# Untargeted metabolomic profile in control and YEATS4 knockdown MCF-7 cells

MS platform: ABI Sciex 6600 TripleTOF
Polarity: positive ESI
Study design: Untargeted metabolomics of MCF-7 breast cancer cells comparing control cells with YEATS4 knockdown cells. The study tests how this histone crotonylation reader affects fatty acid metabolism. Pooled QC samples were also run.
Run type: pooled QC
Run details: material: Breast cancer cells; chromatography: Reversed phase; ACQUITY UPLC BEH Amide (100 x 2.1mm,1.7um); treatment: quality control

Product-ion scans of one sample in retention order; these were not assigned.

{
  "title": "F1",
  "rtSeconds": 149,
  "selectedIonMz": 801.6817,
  "data": [[86.1014, 54], [171.1503, 27], [184.0811, 1000], [185.0912, 27], [206.9711, 27], [251.2573, 27], [304.2717, 27], [305.1131, 27], [313.9622, 27], [351.0342, 27], [389.1037, 27], [503.3003, 108], [598.5180, 81], [680.4761, 230], [725.5847, 108], [727.5772, 54], [739.5596, 499], [741.5598, 54], [742.5207, 54], [754.5671, 54], [783.6489, 54], [801.6873, 352]]
}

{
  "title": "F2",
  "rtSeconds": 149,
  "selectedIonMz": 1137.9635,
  "data": [[184.0773, 251], [185.0587, 126], [225.9519, 126], [231.7580, 126], [261.0388, 126], [281.8578, 126], [286.9868, 126], [289.9250, 126], [320.7016, 126], [333.7168, 126], [365.1310, 126], [374.0712, 126], [375.8809, 126], [393.8586, 126], [396.2133, 126], [404.8026, 126], [414.0501, 126], [446.4425, 251], [727.5431, 251], [801.5640, 698], [801.6675, 503], [1137.9525, 1000]]
}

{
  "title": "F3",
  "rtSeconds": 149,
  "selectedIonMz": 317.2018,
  "data": [[42.0251, 126], [51.0765, 126], [63.0343, 126], [67.0610, 252], [69.0726, 126], [72.0187, 126], [79.0560, 126], [81.0704, 378], [85.0678, 126], [93.0730, 252], [97.0118, 252], [105.0709, 252], [113.0447, 252], [119.0914, 252], [147.0846, 252], [196.1755, 754], [226.1780, 252], [237.1419, 378], [254.1728, 1000], [272.1675, 252], [300.1721, 252], [317.2028, 252]]
}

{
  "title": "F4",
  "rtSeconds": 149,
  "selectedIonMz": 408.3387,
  "data": [[57.0702, 17], [60.0838, 66], [71.0749, 33], [79.8954, 17], [86.0962, 399], [104.1065, 17], [120.0734, 17], [122.0309, 17], [125.0016, 407], [126.0377, 17], [136.0670, 50], [149.0049, 17], [152.1383, 17], [166.0700, 17], [174.9086, 17], [184.0811, 299], [191.1221, 17], [195.0963, 17], [196.1538, 17], [225.1245, 33], [254.1594, 33], [408.3419, 1000]]
}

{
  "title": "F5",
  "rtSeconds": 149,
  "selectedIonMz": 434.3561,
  "data": [[60.0816, 41], [71.0749, 8], [80.9756, 5], [83.0885, 5], [86.0975, 189], [98.9859, 8], [104.1093, 5], [111.1165, 11], [125.0016, 195], [166.0718, 19], [184.0792, 168], [408.3391, 20], [434.3567, 1000]]
}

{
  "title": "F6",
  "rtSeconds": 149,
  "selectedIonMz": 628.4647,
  "data": [[60.0838, 35], [64.9612, 18], [86.0988, 88], [104.1122, 70], [125.0048, 70], [136.0653, 18], [146.0434, 18], [184.0792, 88], [265.1694, 18], [355.3101, 18], [422.9655, 35], [433.0133, 18], [434.3567, 1000], [445.3801, 18], [468.3248, 18], [513.1471, 18], [523.5684, 18], [524.1956, 18], [527.3052, 35], [569.3852, 53], [610.4525, 35], [628.4587, 179]]
}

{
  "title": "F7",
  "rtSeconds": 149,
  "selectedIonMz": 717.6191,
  "data": [[60.0860, 16], [71.0772, 16], [72.0927, 16], [82.8964, 16], [87.0285, 16], [104.1151, 16], [184.0773, 1000], [185.0873, 31], [186.0848, 16], [192.1805, 16], [278.0579, 16], [311.1720, 16], [322.1554, 16], [331.0522, 16], [339.2853, 16], [375.0068, 16], [383.0562, 16], [575.5217, 31], [576.5370, 197], [628.4799, 31], [658.4592, 31], [717.6227, 237]]
}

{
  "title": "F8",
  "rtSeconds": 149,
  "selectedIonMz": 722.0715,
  "data": [[59.0588, 47], [86.1001, 47], [90.0273, 95], [104.1079, 47], [107.9951, 47], [182.2001, 47], [184.0811, 644], [185.0835, 47], [215.9999, 47], [237.2220, 47], [298.9170, 47], [307.8959, 47], [353.7489, 47], [355.2969, 47], [401.0254, 47], [432.4286, 47], [575.5217, 95], [576.5370, 277], [692.5464, 142], [693.0458, 95], [717.6190, 288], [722.0683, 1000]]
}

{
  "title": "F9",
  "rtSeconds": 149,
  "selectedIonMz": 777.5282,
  "data": [[95.0630, 65], [119.8841, 65], [136.1178, 65], [184.0830, 323], [185.0816, 65], [187.8084, 65], [274.0231, 65], [286.0804, 65], [291.2546, 65], [320.3845, 65], [375.4233, 65], [444.2390, 129], [446.2020, 65], [461.7997, 65], [518.4934, 65], [562.6946, 65], [592.5573, 65], [620.6406, 65], [692.5168, 129], [722.0721, 384], [722.5820, 411], [777.5353, 1000]]
}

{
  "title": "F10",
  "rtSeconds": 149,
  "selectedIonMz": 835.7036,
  "data": [[184.0792, 1000], [185.0835, 23], [186.0867, 16], [776.6069, 23], [777.5314, 44], [777.6725, 23], [833.0700, 16], [835.7006, 791]]
}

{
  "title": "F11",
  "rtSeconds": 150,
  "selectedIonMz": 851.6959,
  "data": [[77.0767, 37], [155.0732, 37], [184.0773, 452], [185.0625, 37], [223.2749, 37], [256.8146, 37], [295.3535, 37], [306.7576, 37], [353.8996, 73], [370.8463, 37], [380.7465, 37], [384.3528, 37], [417.6870, 37], [417.9886, 37], [536.2824, 37], [543.2271, 37], [725.5695, 73], [726.5730, 73], [792.6128, 110], [835.5219, 73], [835.6965, 814], [851.6941, 1000]]
}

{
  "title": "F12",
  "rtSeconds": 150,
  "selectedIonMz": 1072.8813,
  "data": [[184.0868, 500], [212.1364, 250], [216.8828, 250], [254.8208, 250], [263.8780, 250], [290.6913, 250], [295.2279, 250], [308.7546, 250], [331.9477, 250], [351.0526, 250], [410.8791, 250], [494.3860, 250], [528.7488, 250], [528.8974, 250], [548.6485, 250], [571.5469, 250], [576.8272, 250], [584.2394, 250], [619.6992, 250], [649.5675, 250], [746.8467, 500], [851.7269, 1000]]
}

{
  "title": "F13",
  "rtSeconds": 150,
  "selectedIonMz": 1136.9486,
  "data": [[198.8934, 56], [202.8671, 56], [204.0478, 56], [204.9582, 56], [210.2125, 56], [246.0650, 56], [249.2076, 56], [250.7942, 56], [251.2462, 56], [256.0044, 56], [257.2787, 56], [261.9024, 56], [263.0818, 56], [280.9785, 56], [451.7228, 111], [723.5683, 167], [725.6074, 111], [726.5844, 111], [956.9459, 111], [1072.8618, 279], [1073.3545, 167], [1136.9430, 1000]]
}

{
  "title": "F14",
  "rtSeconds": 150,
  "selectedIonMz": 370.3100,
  "data": [[43.0056, 22], [60.0838, 109], [69.0306, 22], [72.9040, 22], [79.8779, 22], [81.0907, 22], [85.0316, 1000], [95.0904, 22], [111.0825, 22], [114.0556, 22], [123.0890, 22], [127.9286, 22], [135.1212, 44], [136.0654, 44], [137.0738, 65], [144.1154, 22], [162.9607, 44], [170.1022, 22], [176.1543, 22], [222.0210, 44], [311.2342, 44], [361.2691, 44]]
}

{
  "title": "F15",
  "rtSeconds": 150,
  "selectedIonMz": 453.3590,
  "data": [[60.0795, 41], [85.0303, 124], [96.0604, 41], [114.0946, 41], [136.0670, 124], [149.1337, 41], [165.0539, 83], [167.1804, 41], [185.0989, 41], [195.9887, 41], [209.1768, 124], [210.1577, 41], [227.1874, 41], [228.1735, 41], [322.2666, 166], [330.9220, 41], [339.3036, 83], [340.2777, 83], [370.3217, 41], [382.9410, 41], [435.3475, 689], [453.3555, 1000]]
}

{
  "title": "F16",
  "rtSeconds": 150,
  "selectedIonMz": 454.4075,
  "data": [[43.0544, 56], [60.0817, 223], [85.0316, 845], [121.0998, 56], [136.0720, 56], [144.1120, 56], [152.9959, 56], [153.1281, 56], [209.1707, 56], [223.0105, 56], [227.1726, 56], [228.1714, 56], [255.1710, 112], [269.1804, 56], [283.1880, 56], [291.7731, 56], [322.2615, 112], [323.2563, 167], [395.3412, 112], [435.3475, 223], [436.3480, 317], [454.4094, 1000]]
}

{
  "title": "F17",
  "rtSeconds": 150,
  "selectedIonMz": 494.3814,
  "data": [[44.0505, 136], [60.0806, 25], [83.0872, 25], [85.0290, 25], [86.1028, 49], [97.1074, 25], [99.0139, 25], [104.1123, 74], [133.0982, 49], [136.0670, 49], [142.0276, 49], [155.0190, 49], [181.0241, 49], [184.0774, 74], [240.1075, 49], [322.3549, 604], [340.3658, 290], [372.2796, 49], [420.3512, 49], [454.4034, 99], [476.3825, 147], [494.3832, 1000]]
}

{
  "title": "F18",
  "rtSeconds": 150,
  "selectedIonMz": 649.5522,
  "data": [[74.8816, 22], [86.1028, 22], [104.1151, 44], [106.9564, 22], [125.0049, 22], [128.9719, 22], [165.0123, 22], [184.0793, 1000], [185.0836, 44], [186.0849, 44], [221.1486, 22], [240.1054, 22], [295.1967, 22], [299.6806, 22], [364.3636, 22], [393.8393, 22], [393.9425, 22], [420.7229, 22], [429.7415, 22], [481.0471, 22], [506.3826, 234], [649.5608, 144]]
}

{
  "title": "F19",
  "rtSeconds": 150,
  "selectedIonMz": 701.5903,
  "data": [[184.0812, 1000], [701.5930, 122]]
}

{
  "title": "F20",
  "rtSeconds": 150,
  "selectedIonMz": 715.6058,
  "data": [[184.0812, 1000], [185.0779, 12], [685.5966, 21], [703.6083, 366]]
}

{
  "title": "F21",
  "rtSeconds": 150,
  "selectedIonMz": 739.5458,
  "data": [[86.0975, 16], [162.9643, 16], [503.3227, 12], [542.5071, 39], [556.4683, 27], [598.5253, 20], [666.5152, 406], [680.4692, 233], [725.5889, 1000], [739.5524, 580]]
}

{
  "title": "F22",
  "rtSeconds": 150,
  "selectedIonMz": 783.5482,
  "data": [[49.0678, 20], [101.1184, 20], [111.9105, 20], [125.0096, 20], [184.0812, 621], [185.0779, 40], [262.0595, 60], [264.0563, 60], [539.3496, 40], [542.5104, 60], [556.4650, 40], [588.9677, 40], [600.5211, 40], [666.5152, 80], [680.4802, 287], [698.5773, 40], [723.3722, 40], [723.5801, 208], [724.5331, 100], [725.5775, 1000], [733.5491, 40], [739.5486, 457]]
}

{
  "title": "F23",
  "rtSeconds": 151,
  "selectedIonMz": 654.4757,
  "data": [[78.0334, 250], [80.0450, 250], [104.1051, 750], [107.0610, 500], [123.0952, 500], [137.9291, 250], [184.0793, 1000], [266.2486, 250], [273.7047, 250], [280.1171, 250], [317.3031, 250], [354.2991, 250], [468.3008, 250], [489.8098, 250], [510.3148, 250], [533.3252, 250], [541.3882, 250], [584.2942, 250], [595.4109, 500], [622.9610, 250], [628.5543, 250], [636.4537, 750]]
}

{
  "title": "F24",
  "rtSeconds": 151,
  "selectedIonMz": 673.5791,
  "data": [[86.0975, 22], [104.1123, 17], [125.0111, 11], [184.0793, 1000], [490.4631, 11], [654.4699, 17], [655.5453, 17]]
}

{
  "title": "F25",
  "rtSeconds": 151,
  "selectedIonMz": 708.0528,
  "data": [[86.1015, 26], [87.1006, 13], [106.0919, 13], [124.9986, 13], [184.0774, 1000], [185.0779, 118], [186.0907, 26], [230.1435, 13], [296.9063, 13], [304.3234, 13], [316.0002, 13], [340.0937, 13], [452.0249, 13], [489.1133, 13], [540.0516, 13], [548.4974, 26], [593.7488, 13], [612.4858, 13], [647.5959, 13], [671.5789, 26], [678.5203, 26], [689.6024, 296]]
}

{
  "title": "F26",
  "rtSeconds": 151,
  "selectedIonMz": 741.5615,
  "data": [[86.1002, 42], [162.9607, 30], [184.0831, 8], [267.0587, 8], [444.2333, 8], [503.3196, 11], [558.4990, 22], [600.5417, 19], [638.4691, 8], [682.4907, 363], [697.5673, 8], [707.6027, 8], [708.0551, 8], [708.5750, 19], [739.2811, 8], [741.5641, 1000]]
}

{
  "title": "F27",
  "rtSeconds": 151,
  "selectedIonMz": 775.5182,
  "data": [[149.9242, 16], [156.9955, 16], [157.9478, 16], [158.2058, 16], [162.9571, 16], [170.8123, 33], [184.0793, 412], [185.0779, 33], [224.7600, 16], [227.8064, 16], [258.1204, 16], [558.4858, 49], [682.4796, 378], [689.8497, 33], [697.5599, 33], [711.5710, 33], [713.5292, 33], [723.5688, 33], [725.5851, 33], [739.5027, 33], [741.5565, 1000], [757.5934, 66]]
}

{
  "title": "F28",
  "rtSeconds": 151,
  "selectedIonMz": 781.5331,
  "data": [[86.1028, 39], [136.0670, 26], [146.9893, 26], [184.0793, 365], [185.0836, 51], [262.0595, 1000], [263.0524, 39], [264.0631, 39], [329.3439, 26], [468.3311, 26], [530.3823, 26], [540.4828, 39], [575.5322, 26], [664.4995, 115], [721.3401, 39], [721.5213, 39], [722.4993, 187], [723.5650, 846], [725.5775, 51], [726.5924, 39], [775.5073, 51], [775.6442, 39]]
}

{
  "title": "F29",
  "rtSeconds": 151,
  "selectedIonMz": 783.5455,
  "data": [[86.1002, 27], [114.9911, 18], [184.0812, 530], [185.0836, 58], [262.0595, 81], [263.0592, 27], [264.0608, 27], [538.3448, 18], [539.3561, 44], [540.4795, 18], [542.5300, 35], [600.5383, 18], [664.5031, 27], [666.5116, 140], [698.5773, 27], [722.5182, 27], [723.5688, 241], [724.5142, 85], [725.5851, 1000], [726.6000, 35], [733.5529, 27], [781.5853, 157]]
}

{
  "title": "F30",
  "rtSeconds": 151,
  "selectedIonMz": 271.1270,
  "data": [[119.0378, 32], [136.0654, 1000]]
}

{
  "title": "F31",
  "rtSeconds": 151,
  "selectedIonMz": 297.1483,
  "data": [[45.0354, 61], [48.9871, 61], [58.0276, 61], [60.0392, 61], [81.0528, 123], [87.1243, 61], [103.0624, 61], [113.0283, 61], [120.0827, 246], [121.0472, 61], [122.0745, 246], [123.0843, 1000], [124.0905, 246], [136.0654, 555], [144.0513, 184], [149.8795, 61], [154.0477, 61], [176.0741, 123], [196.1363, 123], [238.1061, 184], [252.2029, 123], [280.1148, 123]]
}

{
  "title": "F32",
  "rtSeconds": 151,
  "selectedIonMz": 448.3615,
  "data": [[44.9298, 500], [60.0817, 1000], [81.0642, 500], [83.0873, 500], [85.0290, 1000], [103.0966, 500], [121.1029, 500], [123.0797, 500], [124.0874, 500], [133.1015, 500], [136.0572, 500], [150.0292, 1000], [164.0893, 500], [166.0520, 500], [179.0442, 500], [194.9198, 500], [219.0948, 500], [231.8780, 500], [238.1148, 500], [239.0482, 500], [248.8906, 500], [257.1256, 500]]
}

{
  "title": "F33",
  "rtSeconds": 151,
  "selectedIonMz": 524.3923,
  "data": [[48.0279, 28], [86.1145, 28], [87.1072, 28], [104.1051, 28], [125.0112, 28], [136.0671, 28], [150.0327, 28], [177.1275, 28], [184.0812, 1000], [185.0894, 28], [186.0849, 56], [186.8641, 28], [188.9524, 28], [203.8091, 28], [311.3135, 28], [342.1026, 28], [342.3938, 28], [347.2609, 28], [363.8702, 28], [386.9032, 28], [389.4312, 28], [492.2856, 56]]
}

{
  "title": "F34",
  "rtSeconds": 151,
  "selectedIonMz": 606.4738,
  "data": [[60.0849, 16], [75.9740, 16], [86.1041, 16], [89.0606, 16], [104.1094, 302], [105.1156, 16], [136.0638, 32], [137.0672, 16], [149.1509, 16], [166.0593, 16], [184.0793, 713], [202.9373, 16], [204.1885, 16], [222.7734, 16], [223.0987, 16], [258.1204, 49], [279.9995, 32], [294.7864, 16], [306.2879, 16], [333.3398, 16], [588.4665, 97], [606.4662, 1000]]
}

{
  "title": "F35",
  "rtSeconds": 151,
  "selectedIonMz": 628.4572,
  "data": [[51.0083, 30], [72.9004, 30], [86.0976, 60], [104.1065, 377], [105.1113, 30], [118.1181, 30], [134.0777, 30], [136.0654, 60], [146.1522, 30], [184.0831, 202], [185.0722, 30], [214.9171, 30], [238.2297, 30], [258.1204, 30], [267.0725, 30], [268.0702, 30], [286.7751, 30], [569.3823, 247], [588.5005, 60], [606.4697, 349], [610.4737, 60], [628.4592, 1000]]
}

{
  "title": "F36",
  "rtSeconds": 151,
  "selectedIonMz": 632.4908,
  "data": [[60.0860, 72], [71.0844, 36], [86.0989, 36], [104.1065, 263], [127.9239, 36], [131.8414, 36], [136.0671, 72], [157.0114, 36], [184.0755, 720], [210.1332, 36], [237.1767, 36], [243.0236, 36], [294.7599, 36], [297.3545, 36], [299.7658, 36], [319.9146, 36], [366.8789, 72], [371.2310, 36], [569.3823, 108], [614.4630, 145], [628.4521, 296], [632.4890, 1000]]
}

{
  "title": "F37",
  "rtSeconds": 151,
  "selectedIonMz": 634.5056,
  "data": [[44.0664, 19], [86.0976, 19], [104.1108, 302], [113.1120, 19], [184.0774, 581], [185.0779, 19], [206.2561, 19], [209.9398, 19], [318.7643, 19], [326.1407, 19], [344.4148, 19], [404.7068, 19], [422.9947, 19], [426.3426, 19], [445.3241, 19], [458.2041, 19], [472.4308, 19], [504.3133, 19], [614.5048, 58], [616.5027, 78], [632.5032, 161], [634.4982, 1000]]
}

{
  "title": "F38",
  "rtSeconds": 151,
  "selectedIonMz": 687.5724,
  "data": [[46.0692, 11], [75.9948, 11], [80.0412, 11], [85.0368, 11], [85.9881, 11], [86.1002, 22], [95.9888, 11], [98.8602, 11], [104.1094, 22], [125.0049, 11], [155.9373, 11], [166.0539, 11], [184.0774, 1000], [196.0123, 11], [273.7605, 11], [276.8011, 11], [296.9088, 11], [616.5062, 22], [628.4415, 22], [634.4982, 153], [669.5665, 33], [687.5630, 122]]
}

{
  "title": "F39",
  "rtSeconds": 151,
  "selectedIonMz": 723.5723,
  "data": [[86.1002, 16], [184.0774, 10], [540.4991, 43], [664.4958, 236], [723.5726, 1000]]
}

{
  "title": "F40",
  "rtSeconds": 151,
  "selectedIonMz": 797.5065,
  "data": [[184.0793, 20], [540.4894, 70], [664.4922, 289], [723.5726, 1000], [738.5745, 12], [739.5487, 20]]
}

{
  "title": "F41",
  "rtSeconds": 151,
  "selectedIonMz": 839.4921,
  "data": [[42.9024, 156], [184.0812, 600], [192.0014, 78], [262.0595, 156], [264.0494, 78], [279.8538, 78], [327.8969, 78], [344.4252, 78], [366.8870, 78], [723.5802, 1000], [725.5814, 235], [726.5887, 156], [737.4825, 156], [738.4675, 156], [739.5258, 156], [754.5599, 156], [779.5790, 156], [780.6545, 235], [781.6089, 235], [797.5430, 471], [821.5140, 156], [835.4818, 156]]
}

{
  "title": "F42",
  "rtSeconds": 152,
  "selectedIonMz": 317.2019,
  "data": [[81.0730, 183], [95.0863, 183], [97.0132, 274], [119.0915, 274], [123.9934, 91], [127.9223, 91], [132.0238, 91], [135.1261, 91], [136.0621, 91], [137.0475, 274], [139.0654, 91], [143.0864, 91], [147.0916, 274], [149.1354, 274], [196.1796, 1000], [220.1821, 183], [237.1399, 274], [244.1005, 183], [254.1641, 644], [272.1839, 274], [300.1747, 274], [317.2030, 183]]
}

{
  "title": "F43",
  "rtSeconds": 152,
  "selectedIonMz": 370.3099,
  "data": [[57.0320, 35], [60.0817, 70], [69.0680, 17], [81.0743, 17], [85.0303, 1000], [86.1223, 17], [93.0717, 17], [95.0863, 17], [97.1087, 17], [99.0881, 17], [100.1035, 17], [109.1036, 17], [111.0810, 17], [121.1044, 17], [123.1202, 17], [135.1097, 17], [144.1070, 70], [157.0554, 35], [162.9500, 35], [191.1844, 35], [311.2243, 70], [370.3082, 238]]
}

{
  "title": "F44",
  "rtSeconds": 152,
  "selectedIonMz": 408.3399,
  "data": [[43.0498, 6], [44.0514, 11], [45.9777, 6], [56.0492, 6], [57.0702, 6], [60.0827, 100], [71.0737, 35], [85.0316, 11], [86.0976, 406], [87.9777, 6], [98.9832, 11], [104.1065, 11], [107.0712, 6], [121.1060, 6], [125.0033, 338], [125.8863, 6], [136.0671, 17], [156.1216, 6], [166.0647, 28], [180.0611, 6], [184.0793, 417], [408.3366, 1000]]
}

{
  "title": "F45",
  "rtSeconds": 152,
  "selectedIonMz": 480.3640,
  "data": [[44.0505, 24], [52.9434, 8], [56.0545, 16], [60.0860, 8], [71.0868, 8], [83.0796, 8], [86.0963, 84], [90.9056, 8], [101.8887, 8], [104.1080, 195], [111.0454, 8], [125.0017, 16], [166.0720, 16], [181.0279, 47], [184.0793, 62], [240.1032, 59], [294.3233, 24], [308.3377, 16], [326.3565, 24], [392.2985, 16], [466.3412, 39], [480.3631, 1000]]
}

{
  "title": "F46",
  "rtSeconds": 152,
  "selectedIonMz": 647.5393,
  "data": [[70.0302, 19], [86.1015, 58], [89.0619, 19], [104.1123, 38], [125.0017, 19], [138.8765, 19], [165.9235, 19], [175.8467, 19], [184.0831, 1000], [188.1785, 19], [190.1734, 19], [210.8265, 19], [233.0222, 19], [239.1416, 19], [240.1097, 38], [266.9439, 19], [313.1412, 19], [342.1598, 19], [351.4269, 19], [356.2064, 19], [480.3662, 392], [647.5387, 106]]
}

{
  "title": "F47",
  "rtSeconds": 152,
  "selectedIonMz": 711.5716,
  "data": [[86.0963, 28], [184.0831, 94], [204.9101, 7], [249.7983, 7], [273.2283, 7], [275.2134, 7], [276.2496, 7], [284.8839, 7], [287.1537, 7], [304.1935, 7], [336.0677, 7], [338.0648, 7], [340.0703, 7], [528.4939, 97], [638.4834, 21], [639.4852, 14], [647.4994, 21], [652.4941, 489], [666.5080, 21], [697.5562, 35], [698.5551, 21], [711.5710, 1000]]
}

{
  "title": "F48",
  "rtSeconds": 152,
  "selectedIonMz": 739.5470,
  "data": [[86.0976, 13], [162.9589, 10], [542.5038, 47], [598.5184, 13], [666.5189, 296], [680.4692, 76], [725.5890, 1000], [739.5487, 239]]
}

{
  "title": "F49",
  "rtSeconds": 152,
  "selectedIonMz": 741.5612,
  "data": [[71.0737, 11], [86.0976, 21], [104.1108, 5], [146.9808, 5], [162.9625, 26], [164.9095, 5], [184.0851, 5], [313.2930, 11], [556.5081, 11], [558.4825, 36], [600.5487, 21], [680.4656, 43], [681.4741, 28], [682.4907, 325], [683.5302, 16], [697.5933, 11], [723.5878, 11], [726.5849, 11], [727.5930, 11], [739.2315, 11], [739.5525, 153], [741.5565, 1000]]
}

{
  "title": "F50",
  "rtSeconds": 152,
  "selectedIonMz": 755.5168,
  "data": [[86.0976, 67], [146.9944, 45], [170.1756, 22], [184.0793, 221], [263.0615, 45], [264.0631, 45], [267.0656, 45], [365.4402, 45], [550.5203, 67], [558.4924, 112], [572.4850, 138], [600.5384, 67], [638.4834, 90], [682.4944, 497], [695.5236, 45], [696.4765, 188], [697.5637, 600], [725.5624, 67], [726.6077, 45], [727.5892, 45], [741.5604, 1000], [753.5836, 45]]
}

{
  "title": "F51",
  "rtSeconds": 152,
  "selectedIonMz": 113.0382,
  "data": [[40.0197, 245], [41.0406, 12], [42.0351, 165], [43.0194, 115], [44.0150, 49], [45.0287, 11], [46.0291, 11], [46.9750, 11], [49.0284, 11], [53.0027, 62], [55.0562, 12], [56.0502, 12], [67.0287, 37], [68.0161, 203], [69.0025, 12], [70.0313, 1000], [70.9801, 12], [79.9092, 12], [81.0451, 12], [82.0566, 12], [95.0287, 70], [96.0094, 921]]
}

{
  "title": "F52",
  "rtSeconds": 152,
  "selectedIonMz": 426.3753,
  "data": [[60.0816, 178], [68.0150, 19], [70.0301, 19], [71.0891, 19], [81.0729, 19], [83.0910, 19], [85.0289, 1000], [95.0863, 19], [96.0135, 38], [97.1003, 28], [109.1035, 19], [113.0357, 19], [125.0990, 19], [136.0686, 19], [137.1412, 19], [144.1086, 38], [241.1559, 28], [247.2436, 28], [265.2655, 47], [297.2234, 38], [367.3013, 100], [426.3741, 961]]
}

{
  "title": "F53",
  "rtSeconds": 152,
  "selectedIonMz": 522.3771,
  "data": [[85.0276, 20], [86.0988, 12], [104.1107, 12], [136.0636, 15], [137.0688, 20], [184.0791, 1000], [426.3741, 47], [504.3601, 12], [522.3759, 29]]
}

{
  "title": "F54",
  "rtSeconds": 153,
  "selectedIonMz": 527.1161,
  "data": [[62.0208, 48], [80.9528, 48], [93.0743, 48], [136.0653, 145], [137.0704, 48], [184.0791, 1000], [188.0280, 48], [200.9818, 48], [211.0099, 97], [211.8416, 48], [223.0124, 145], [235.0106, 48], [237.0142, 48], [261.8182, 48], [263.0339, 48], [272.0168, 48], [283.0435, 145], [355.2942, 97], [395.0643, 242], [413.0840, 97], [504.3696, 97], [522.3727, 242]]
}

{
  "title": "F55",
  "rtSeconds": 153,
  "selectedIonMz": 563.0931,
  "data": [[70.0102, 58], [80.9287, 58], [102.0660, 58], [136.0653, 58], [148.8865, 58], [150.9790, 58], [162.9624, 115], [174.9884, 58], [178.1200, 58], [179.0741, 58], [191.0987, 58], [193.1480, 58], [207.2663, 58], [253.0269, 115], [263.0043, 115], [283.0387, 288], [319.0225, 349], [355.0425, 115], [395.0643, 1000], [413.0783, 115], [527.1083, 826], [545.1481, 115]]
}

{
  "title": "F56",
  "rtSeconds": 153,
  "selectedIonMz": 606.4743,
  "data": [[60.0849, 20], [83.9387, 10], [86.1001, 20], [104.1107, 471], [121.0502, 10], [136.0686, 10], [184.0772, 437], [204.7711, 10], [238.9611, 10], [258.1292, 30], [264.0172, 10], [295.1554, 10], [317.2303, 10], [319.0175, 10], [362.2872, 10], [370.8706, 20], [375.0203, 10], [395.0671, 20], [527.1276, 20], [563.2881, 20], [588.4659, 119], [606.4726, 1000]]
}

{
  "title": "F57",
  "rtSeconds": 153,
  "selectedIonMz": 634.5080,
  "data": [[40.0366, 8], [46.0759, 8], [55.9924, 8], [60.0816, 8], [78.9098, 8], [86.0988, 15], [104.1107, 255], [136.0604, 8], [143.0140, 8], [144.1760, 8], [184.0811, 340], [215.1168, 15], [231.2618, 8], [240.1030, 8], [248.1726, 8], [258.1202, 15], [288.1807, 8], [322.3723, 8], [588.4659, 31], [606.4830, 145], [616.4916, 73], [634.5046, 1000]]
}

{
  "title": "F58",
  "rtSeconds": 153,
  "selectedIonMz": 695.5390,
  "data": [[71.9925, 15], [86.1014, 46], [104.1079, 15], [105.1285, 15], [120.0564, 15], [178.1538, 15], [182.1261, 15], [184.0830, 62], [214.8036, 15], [227.1639, 15], [266.9000, 15], [272.8867, 15], [278.2688, 15], [279.1416, 15], [283.3438, 15], [301.0516, 15], [301.9423, 15], [512.4691, 145], [616.5195, 31], [634.5046, 418], [636.4496, 480], [695.5452, 1000]]
}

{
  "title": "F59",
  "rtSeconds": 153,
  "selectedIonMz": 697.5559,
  "data": [[86.0988, 30], [146.9874, 5], [514.4818, 68], [636.4673, 7], [638.4828, 389], [695.4006, 7], [695.5267, 14], [697.5592, 1000]]
}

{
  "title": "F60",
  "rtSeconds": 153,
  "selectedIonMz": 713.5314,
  "data": [[86.1001, 36], [162.9660, 46], [184.0830, 18], [196.0790, 18], [474.4822, 18], [514.4850, 150], [530.4369, 36], [537.4252, 18], [638.4828, 458], [654.4550, 383], [695.4266, 18], [697.5592, 1000], [713.5286, 629]]
}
